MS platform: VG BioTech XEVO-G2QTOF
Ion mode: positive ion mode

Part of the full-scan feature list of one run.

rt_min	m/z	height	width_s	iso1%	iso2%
8.66	223.991	1.9e2	5	-	-
8.66	141.982	1.5e2	8	-	-
8.66	476.276	5.7e2	5	27	-
8.66	514.320	5.2e2	3	-	-
8.66	507.220	3.7e2	3	-	-
8.67	293.212	2.0e2	4	-	-
8.67	227.200	1.8e2	4	-	-
8.67	91.503	1.4e2	3	-	-
8.68	224.166	2.8e2	3	-	-
8.68	493.231	2.1e2	3	-	-
8.68	477.276	1.7e2	3	-	-
8.69	130.006	2.8e2	2	-	-
8.69	470.269	2.3e2	5	-	-
8.69	472.300	1.4e2	2	-	-
8.69	514.315	3.7e2	2	-	-
8.69	455.274	3.5e2	3	-	-
8.69	527.392	2.7e2	4	-	-
8.69	110.023	1.5e2	2	-	-
8.70	519.326	6.8e2	2	-	-
8.72	297.239	2.0e2	2	-	-
8.72	158.964	1.7e2	2	-	-
8.72	141.985	1.6e2	2	-	-
8.73	267.173	1.7e2	4	-	-
8.73	163.039	2.3e2	15	-	-
8.73	279.224	2.1e2	5	-	-
8.74	111.520	3.9e2	1	-	-
8.74	186.979	2.1e2	2	-	-
8.74	495.325	1.5e2	1	-	-
8.74	131.533	1.4e2	3	-	-
8.74	483.338	1.3e2	3	-	-
8.74	519.321	2.9e2	2	-	-
8.74	251.201	1.3e2	9	-	-
8.75	297.244	2.8e2	1	-	-
8.75	532.326	2.2e2	1	-	-
8.75	149.929	1.6e2	3	-	-
8.75	142.124	3.3e2	4	-	-
8.76	514.321	1.6e2	4	-	-
8.76	112.518	2.7e2	6	-	-
8.76	494.325	7.3e2	2	-	-
8.77	281.245	3.0e2	4	-	-
